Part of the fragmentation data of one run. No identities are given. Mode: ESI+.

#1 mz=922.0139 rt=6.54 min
922.014=100%, 301.139=72%, 613.035=7%, 351.108=7%, 361.797=6%, 519.814=6%, 202.917=6%, 217.120=5%, 692.804=5%

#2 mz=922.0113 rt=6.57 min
922.010=100%, 301.140=71%, 302.144=12%, 216.924=9%, 304.130=6%, 183.055=6%, 919.241=6%, 423.263=5%, 644.027=5%, 381.145=5%

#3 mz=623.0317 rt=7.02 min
540.005=100%, 623.032=82%, 477.988=36%, 558.014=30%, 393.970=23%, 475.993=21%, 455.986=16%, 413.972=15%, 415.973=13%, 541.009=11%, 331.953=10%, 289.946=8%, 351.958=7%, 291.937=7%

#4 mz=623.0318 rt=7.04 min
540.006=100%, 623.032=87%, 477.989=45%, 393.969=30%, 558.018=30%, 455.988=26%, 475.993=25%, 413.976=16%, 541.008=15%, 415.973=15%, 331.952=13%, 351.958=13%, 353.954=7%, 457.985=6%

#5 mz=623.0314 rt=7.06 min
540.005=100%, 623.031=82%, 477.988=36%, 558.018=32%, 475.993=25%, 455.987=24%, 393.969=20%, 415.973=16%, 413.976=16%, 541.006=13%, 331.953=12%, 289.942=10%, 351.958=8%, 457.985=7%

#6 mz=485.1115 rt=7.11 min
485.110=100%, 227.044=11%, 223.063=7%, 225.065=5%, 226.038=3%, 228.040=3%, 301.062=3%, 358.065=3%, 302.072=3%, 299.063=2%, 281.053=2%, 284.051=2%, 300.064=2%, 173.133=2%

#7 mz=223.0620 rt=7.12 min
207.031=100%, 209.013=81%, 190.996=59%, 180.098=58%, 96.934=55%, 186.998=55%, 95.052=53%, 200.980=47%, 211.013=47%, 199.987=42%, 206.981=42%, 118.041=38%, 162.054=37%

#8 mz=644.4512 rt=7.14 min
104.107=100%, 644.451=87%, 132.103=16%, 642.427=8%, 105.106=7%, 519.262=6%, 252.141=5%, 137.059=3%, 211.099=3%, 365.146=2%, 176.025=2%, 200.147=2%, 107.050=2%, 129.076=2%

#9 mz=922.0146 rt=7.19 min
922.017=100%, 301.139=21%, 790.995=8%, 677.980=7%, 519.256=7%, 324.885=6%, 604.128=6%, 262.229=6%, 371.087=6%, 330.128=6%, 320.857=6%, 653.332=6%, 789.988=5%, 919.439=5%

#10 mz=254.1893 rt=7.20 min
162.127=100%, 254.190=88%, 177.151=69%, 210.126=28%, 105.071=23%, 133.101=20%, 176.145=19%, 225.152=19%, 208.112=11%, 226.144=10%, 197.121=8%, 170.099=8%, 163.127=8%, 212.238=7%

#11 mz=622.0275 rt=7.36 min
622.031=100%, 540.008=17%, 477.989=8%, 558.017=5%, 455.987=4%, 475.994=4%, 393.972=4%, 415.973=3%, 413.977=2%, 331.953=2%, 351.960=2%, 541.007=2%, 457.987=2%, 289.944=1%

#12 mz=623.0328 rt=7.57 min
540.005=100%, 623.032=90%, 477.989=40%, 558.017=33%, 393.968=31%, 475.992=22%, 455.984=20%, 413.973=20%, 415.973=16%, 331.953=16%, 541.004=11%, 351.962=10%, 289.940=9%, 329.954=7%

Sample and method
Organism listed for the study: Coral
MS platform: Q Exactive
Project: Coral Organelles
Tags: Coral, non-targted metabolomics
